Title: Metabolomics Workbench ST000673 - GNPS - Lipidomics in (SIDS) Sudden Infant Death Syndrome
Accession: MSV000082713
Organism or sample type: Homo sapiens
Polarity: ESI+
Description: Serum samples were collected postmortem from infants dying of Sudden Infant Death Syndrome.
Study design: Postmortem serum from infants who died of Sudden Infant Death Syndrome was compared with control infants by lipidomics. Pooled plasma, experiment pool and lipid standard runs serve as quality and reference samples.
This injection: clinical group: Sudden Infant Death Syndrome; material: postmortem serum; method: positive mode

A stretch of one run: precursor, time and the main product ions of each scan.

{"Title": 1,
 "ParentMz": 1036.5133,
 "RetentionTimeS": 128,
 "peak_list": [[531.2726, 100], [548.2979, 43], [1036.5057, 37], [397.1991, 7], [119.0853, 4], [411.1796, 3], [506.3608, 3], [307.1183, 2]]}

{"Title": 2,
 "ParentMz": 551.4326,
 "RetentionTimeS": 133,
 "peak_list": [[534.1948, 100], [383.1863, 75], [295.1932, 35], [551.4360, 31], [382.1822, 22], [534.2877, 15], [232.1763, 9], [231.1735, 9], [161.0942, 4], [119.0852, 4], [162.0991, 2]]}

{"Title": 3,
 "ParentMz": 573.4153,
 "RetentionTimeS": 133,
 "peak_list": [[573.4217, 100], [453.1824, 13], [317.1816, 4], [555.4366, 3], [513.3301, 2], [513.2080, 2], [541.3824, 2], [513.2567, 2], [256.9672, 1], [519.4155, 1], [555.2724, 1], [471.1908, 1], [537.4626, 1], [532.3246, 1], [513.1601, 1], [513.3011, 1], [439.3381, 1]]}

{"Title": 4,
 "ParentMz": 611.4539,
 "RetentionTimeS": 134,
 "peak_list": [[295.1938, 100], [551.4330, 72], [576.4716, 22], [594.4789, 19], [558.4562, 9], [355.2155, 6], [404.3581, 5], [313.2056, 4], [593.4783, 3], [279.2274, 3], [540.4498, 2], [569.4447, 2], [355.2351, 2]]}

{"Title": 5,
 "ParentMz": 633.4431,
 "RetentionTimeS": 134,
 "peak_list": [[633.4493, 100], [573.4167, 29], [616.1749, 12], [377.1962, 4], [551.4329, 4], [355.2820, 2], [616.5262, 2], [295.1975, 2], [101.1080, 1], [557.1616, 1], [615.4478, 1], [100.1128, 1], [534.1862, 1], [592.3861, 1], [615.1549, 1], [615.4257, 1], [591.4321, 1]]}

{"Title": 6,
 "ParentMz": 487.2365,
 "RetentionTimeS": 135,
 "peak_list": [[487.2384, 100], [235.1075, 19], [281.0699, 17], [430.0875, 14], [446.1318, 10], [217.0984, 6], [444.2690, 5], [151.0516, 3], [430.1112, 3], [219.0550, 3], [353.1245, 3], [429.0810, 2], [263.1330, 2], [431.1733, 2], [446.1153, 1], [300.0276, 1], [133.0425, 1], [444.2425, 1]]}

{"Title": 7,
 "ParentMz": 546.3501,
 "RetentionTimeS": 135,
 "peak_list": [[546.3505, 100], [487.2759, 26], [529.2470, 8], [341.3080, 8], [529.3589, 8], [146.9806, 5], [417.1661, 4], [528.4134, 4], [395.1917, 2], [113.0975, 1], [486.1196, 1], [443.2866, 1], [279.1165, 1], [86.0957, 1], [133.0620, 1], [361.0930, 1], [528.2933, 1], [505.2987, 1], [459.2338, 1], [95.0849, 1]]}

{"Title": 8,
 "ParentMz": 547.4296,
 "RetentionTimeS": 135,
 "peak_list": [[547.4292, 100], [487.3011, 17], [488.2903, 15], [529.4231, 4], [530.2583, 3], [465.3329, 3], [529.4419, 3], [342.3159, 2], [291.2318, 2], [146.9861, 2], [443.3193, 2], [342.2987, 2], [341.2973, 2], [530.3784, 2], [433.3287, 2], [505.3130, 2], [113.0983, 2], [455.3463, 1], [465.3106, 1], [146.9808, 1], [341.3152, 1], [511.4143, 1], [263.1241, 1], [446.0978, 1], [397.3126, 1], [279.2259, 1], [59.0634, 1], [530.3667, 1], [506.3526, 1], [505.3336, 1], [530.2798, 1], [487.2570, 1]]}

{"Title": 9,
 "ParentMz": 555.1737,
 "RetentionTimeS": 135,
 "peak_list": [[555.1750, 100], [404.1648, 20], [538.1919, 1], [421.2009, 1], [553.3884, 1], [333.0853, 1]]}

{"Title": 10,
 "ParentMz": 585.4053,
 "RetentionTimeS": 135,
 "peak_list": [[372.2321, 100], [371.2273, 84], [585.4087, 59], [133.0854, 32], [568.4526, 25], [177.1122, 20], [89.0605, 18], [465.3242, 17], [327.2016, 9], [178.1163, 9], [134.0895, 9], [222.1408, 9], [550.4458, 8], [221.1392, 7], [283.1746, 7], [583.6081, 4], [354.2195, 4], [498.2790, 4], [266.1666, 3]]}

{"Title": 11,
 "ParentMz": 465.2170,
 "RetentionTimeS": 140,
 "peak_list": [[331.1460, 100], [235.1478, 83], [220.1248, 36], [361.2022, 28], [465.2162, 20], [223.1470, 20], [237.1628, 11], [403.2160, 7], [225.0669, 7], [313.1364, 7], [281.1081, 6], [405.2320, 6], [293.2998, 5], [251.1413, 5], [448.3478, 4], [299.1258, 4], [197.0730, 4], [205.1012, 4], [119.0840, 4], [405.2066, 3], [403.2445, 3], [147.0792, 2], [193.0978, 2], [321.1818, 2]]}

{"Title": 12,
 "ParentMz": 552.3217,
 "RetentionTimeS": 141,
 "peak_list": [[552.3221, 100], [511.1990, 27], [535.2993, 20], [88.1129, 19], [184.0726, 11], [455.1314, 9], [535.4417, 8], [383.1884, 8], [331.1496, 7], [235.1443, 7], [415.2021, 6], [481.4107, 6], [535.2241, 5], [384.1907, 5], [535.1824, 5], [465.2119, 5], [517.4166, 5], [535.4006, 4], [517.3956, 4], [496.3512, 4], [382.1736, 4], [535.2581, 3], [496.3227, 3], [237.1654, 3], [119.0842, 3], [511.2398, 3], [231.1747, 3], [496.3385, 3], [455.1434, 2], [511.3052, 2], [321.2128, 2], [511.3189, 2], [238.1676, 2], [385.1940, 2], [534.4722, 2], [492.2216, 2]]}

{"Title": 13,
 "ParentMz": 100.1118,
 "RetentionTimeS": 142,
 "peak_list": [[55.0578, 100], [100.1143, 93], [83.0887, 76], [53.0425, 4], [59.0678, 3]]}

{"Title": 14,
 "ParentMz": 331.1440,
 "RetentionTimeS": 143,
 "peak_list": [[331.1467, 100], [235.1497, 56], [220.1244, 44], [314.1426, 35], [149.0216, 22], [206.0905, 21], [150.0281, 19], [205.0957, 15], [91.0558, 14], [98.9846, 13], [92.0607, 12], [225.0683, 9], [119.0842, 5], [236.1147, 5], [219.1214, 5], [296.2696, 5], [281.1170, 5], [176.9874, 4], [313.1447, 4], [174.9918, 3], [251.1339, 3], [237.1679, 3], [235.2460, 3], [205.0807, 2], [131.0836, 2], [97.0967, 2], [314.2646, 2], [234.1443, 2], [92.0711, 2], [195.1183, 2], [193.1125, 2], [131.0908, 1], [121.0306, 1]]}

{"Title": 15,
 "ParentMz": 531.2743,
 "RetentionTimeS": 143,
 "peak_list": [[531.2725, 100], [119.0857, 41], [133.0662, 12], [397.2018, 9], [263.1267, 6], [307.1198, 5], [411.1859, 4], [411.1707, 3], [243.1013, 3], [235.1492, 3], [495.4215, 2], [471.3334, 2], [472.3085, 2], [495.3485, 1], [380.1895, 1], [471.3091, 1], [83.0500, 1], [471.2126, 1], [117.0721, 1], [472.2945, 1], [381.2128, 1], [119.1122, 1], [279.1223, 1], [145.1082, 1]]}

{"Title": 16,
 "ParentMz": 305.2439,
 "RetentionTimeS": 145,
 "peak_list": [[305.2416, 100], [175.0786, 7], [113.0623, 5], [263.1612, 4], [246.1672, 4], [133.1055, 2], [188.1214, 1], [179.0611, 1], [147.0840, 1]]}

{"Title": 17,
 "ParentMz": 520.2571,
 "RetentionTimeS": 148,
 "peak_list": [[377.0913, 100], [503.2329, 93], [433.1534, 60], [321.0286, 35], [520.2621, 32], [503.4032, 12], [147.0218, 8], [447.1864, 6], [479.1894, 5], [503.3119, 4], [239.1595, 2], [254.9891, 2], [347.0821, 2]]}

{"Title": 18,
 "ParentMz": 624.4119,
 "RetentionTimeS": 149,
 "peak_list": [[624.4100, 100], [562.3169, 38], [525.3759, 15], [59.0619, 13], [524.3636, 11], [506.2915, 8], [607.4861, 7], [606.3903, 4], [184.0680, 4], [503.2387, 4], [589.4766, 3], [104.1074, 3], [526.2728, 3], [506.3566, 3], [607.4575, 2], [564.3422, 2], [606.3727, 1], [447.2158, 1]]}

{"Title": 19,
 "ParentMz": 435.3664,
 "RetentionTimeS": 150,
 "peak_list": [[352.1961, 100], [239.1495, 94], [133.0852, 88], [375.2232, 74], [394.1457, 60], [394.1849, 60], [239.1333, 59], [417.3237, 47], [84.0806, 38], [59.0619, 23], [183.0516, 21]]}

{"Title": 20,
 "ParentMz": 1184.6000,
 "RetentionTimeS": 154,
 "peak_list": [[531.2730, 100], [1184.5957, 40], [548.2986, 13], [397.2012, 5], [637.3066, 4], [411.1784, 3], [119.0853, 3]]}

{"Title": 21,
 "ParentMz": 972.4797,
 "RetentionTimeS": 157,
 "peak_list": [[637.3046, 100], [654.3322, 30], [972.4797, 21], [581.2424, 15], [638.3098, 13], [655.3342, 4], [525.1805, 2]]}

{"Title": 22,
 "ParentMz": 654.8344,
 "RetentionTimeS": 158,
 "peak_list": [[638.3063, 100], [637.3024, 66], [581.2407, 35], [582.2441, 31], [525.1784, 10], [526.1815, 7], [393.0839, 4], [337.0225, 4]]}

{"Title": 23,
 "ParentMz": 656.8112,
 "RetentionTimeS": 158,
 "peak_list": [[639.3096, 100], [637.3026, 90], [640.3091, 62], [583.2462, 38], [581.2416, 31], [656.8066, 30], [584.2476, 16], [654.3276, 14], [638.3054, 11], [582.2433, 10], [527.1843, 9], [525.1796, 8], [616.1754, 6], [526.1848, 4], [648.2927, 4], [337.0227, 3], [393.0825, 2], [528.1865, 2]]}

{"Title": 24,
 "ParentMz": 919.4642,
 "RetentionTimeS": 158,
 "peak_list": [[637.3032, 100], [531.2718, 69], [638.3059, 50], [581.2394, 24], [654.3319, 20], [582.2427, 14], [532.2761, 9], [919.4539, 9], [548.2985, 7], [397.2029, 7], [119.0856, 3], [411.1813, 3], [526.1907, 3], [659.2831, 3], [655.3236, 3], [283.1167, 3], [282.2755, 2], [660.2766, 2]]}

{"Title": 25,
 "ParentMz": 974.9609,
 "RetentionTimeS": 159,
 "peak_list": [[637.3029, 100], [659.2844, 70], [974.9527, 69], [654.3275, 19], [638.3087, 16], [581.2415, 15], [660.2916, 8], [639.3062, 6], [655.3358, 5], [582.2433, 4], [966.4390, 4], [640.3091, 3], [966.9407, 2]]}

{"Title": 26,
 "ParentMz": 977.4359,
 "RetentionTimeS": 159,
 "peak_list": [[659.2864, 100], [977.4334, 57], [660.2908, 9]]}

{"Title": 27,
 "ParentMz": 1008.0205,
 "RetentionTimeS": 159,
 "peak_list": [[637.3018, 100], [724.4056, 56], [638.3057, 46], [725.4118, 38], [654.3279, 24], [1008.0114, 21], [581.2456, 11], [725.3829, 10], [654.3523, 9], [369.2963, 6], [88.1133, 6], [371.3043, 6], [948.5296, 6], [370.2944, 5], [655.3439, 5], [724.3678, 5], [659.2797, 4], [370.3109, 4], [947.4957, 3], [726.4004, 3], [655.3202, 3], [639.3100, 3], [637.3558, 3], [581.2169, 3], [526.1919, 3], [682.3704, 2]]}

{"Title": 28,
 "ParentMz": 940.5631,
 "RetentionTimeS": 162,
 "peak_list": [[659.2832, 100], [940.5591, 34], [554.2582, 2], [531.2720, 2], [532.2800, 2], [533.2653, 2]]}

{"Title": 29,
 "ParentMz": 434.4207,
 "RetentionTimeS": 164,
 "peak_list": [[88.1135, 100], [434.4179, 78], [416.3574, 29], [417.2230, 20], [399.3292, 20], [417.3326, 18], [378.0947, 12], [381.3098, 8], [417.1985, 5], [119.0852, 5], [120.0894, 5], [351.1790, 5], [351.2063, 5], [417.1552, 4], [392.2122, 4], [377.0818, 4], [417.1706, 3], [321.0197, 3], [100.1142, 3], [399.2452, 3], [378.1197, 3], [151.1504, 2], [84.0838, 2], [417.2537, 2], [417.3744, 2], [399.2943, 2], [159.1186, 2], [88.0728, 2], [351.2411, 2], [350.1776, 2], [349.2274, 2]]}

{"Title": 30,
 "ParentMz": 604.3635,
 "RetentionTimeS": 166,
 "peak_list": [[604.3635, 100], [74.0984, 23], [531.2718, 15], [587.4588, 3], [119.0868, 2], [323.2768, 2], [544.3815, 2], [263.1275, 2], [133.0631, 2], [324.2841, 1], [411.1801, 1], [397.2028, 1], [544.3568, 1], [568.4037, 1], [568.3765, 1], [533.4527, 1], [546.3562, 1], [544.1570, 1], [533.4821, 1]]}

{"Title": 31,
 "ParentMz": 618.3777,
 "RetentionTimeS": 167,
 "peak_list": [[618.3732, 100], [88.1135, 37], [531.2744, 14], [559.1691, 3], [88.0771, 3], [119.0854, 3], [397.2001, 2], [263.1252, 1], [558.1710, 1], [411.1753, 1]]}

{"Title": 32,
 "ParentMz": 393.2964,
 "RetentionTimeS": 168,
 "peak_list": [[393.2975, 100], [150.0275, 6], [375.3433, 4], [149.0239, 4], [375.2868, 3], [151.0280, 2], [310.1567, 2], [375.2530, 2], [375.3145, 1], [335.1562, 1], [332.9816, 1], [180.0903, 1], [280.1555, 1], [207.0807, 1], [179.0831, 1], [100.1180, 1], [173.0937, 1], [59.0681, 1], [310.1915, 1], [291.2616, 1], [127.0893, 1], [149.0180, 1], [157.0207, 1], [151.0493, 1]]}

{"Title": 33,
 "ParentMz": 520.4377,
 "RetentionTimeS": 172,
 "peak_list": [[503.4052, 100], [467.3888, 34], [485.3997, 30], [503.3080, 23], [184.0712, 9], [279.2313, 8], [383.2906, 6], [223.1670, 5], [88.1159, 4], [449.3805, 4], [240.1615, 3], [119.0853, 3], [69.0714, 3], [239.1610, 3], [131.0860, 3], [173.1380, 3], [518.7213, 2], [503.2256, 2], [145.0971, 2], [502.3937, 2], [377.2697, 2], [209.1599, 2], [379.2696, 2], [133.0882, 2]]}

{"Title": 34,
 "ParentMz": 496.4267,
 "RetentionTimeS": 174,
 "peak_list": [[496.4231, 100], [461.4002, 51], [443.3890, 50], [479.4042, 40], [283.1746, 38], [184.0732, 28], [329.2118, 12], [133.0884, 11], [479.2336, 7], [425.3760, 6], [478.3053, 6], [478.3251, 5], [104.1118, 5], [133.0669, 5], [239.1518, 5], [479.4897, 4], [88.1150, 4], [455.3127, 3], [135.1140, 3], [89.0597, 2], [414.2614, 2], [433.3989, 2], [235.2102, 2], [175.1443, 2], [100.1141, 2], [345.1572, 2], [177.1311, 2], [259.2084, 2], [461.2758, 2], [161.1331, 2], [443.3524, 2], [433.4239, 2], [413.1966, 2], [373.3107, 2], [359.2942, 2], [345.2041, 2]]}

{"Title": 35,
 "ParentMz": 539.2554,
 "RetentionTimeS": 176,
 "peak_list": [[522.4215, 100], [539.2577, 67], [504.4165, 28], [184.0734, 25], [483.1884, 20], [521.3735, 13], [392.3633, 12], [159.0788, 10], [521.3947, 7], [468.3778, 7], [104.1093, 7], [185.0761, 6], [231.0831, 5], [175.0203, 5], [521.4337, 5], [131.0833, 3], [458.4289, 3], [388.2498, 3], [124.9970, 3], [107.0490, 3], [111.0462, 3], [406.3678, 2], [223.1790, 2], [222.1575, 2], [380.2912, 2], [350.3108, 2], [486.4080, 2]]}

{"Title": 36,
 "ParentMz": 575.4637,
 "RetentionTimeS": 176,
 "peak_list": [[575.4622, 100], [433.1575, 18], [557.4606, 10], [335.1767, 4], [377.0920, 3], [433.1297, 3], [461.3660, 2], [493.3386, 2], [407.1762, 2], [321.0253, 2], [539.4448, 2], [279.1181, 2], [215.1483, 1], [271.2074, 1], [558.3796, 1], [531.2601, 1], [223.0491, 1]]}

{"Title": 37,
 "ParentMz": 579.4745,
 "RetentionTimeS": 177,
 "peak_list": [[579.4778, 100], [561.4746, 14], [59.0639, 8], [543.4857, 2], [534.2700, 2], [561.4471, 1], [519.2240, 1], [525.4642, 1], [476.2010, 1], [120.0886, 1], [245.2241, 1]]}

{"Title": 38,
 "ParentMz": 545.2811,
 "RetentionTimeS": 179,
 "peak_list": [[435.1705, 100], [545.2797, 37], [229.0016, 34], [183.0413, 15], [379.1085, 9], [165.0296, 5], [527.4045, 2]]}

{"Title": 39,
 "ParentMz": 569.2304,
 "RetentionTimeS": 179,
 "peak_list": [[569.2303, 100], [534.4544, 10], [516.4438, 4], [552.4655, 4], [417.3679, 2], [552.4901, 2], [498.4380, 2], [431.1870, 1], [534.4327, 1], [402.3273, 1]]}

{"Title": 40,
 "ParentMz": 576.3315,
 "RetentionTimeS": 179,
 "peak_list": [[531.2722, 100], [576.3318, 67], [119.0869, 26], [263.1288, 13], [397.1978, 12], [133.0655, 7], [558.4617, 5], [411.1732, 5], [279.1236, 4], [434.1507, 3], [558.4386, 3], [307.1096, 3], [203.1179, 3], [235.1505, 2]]}
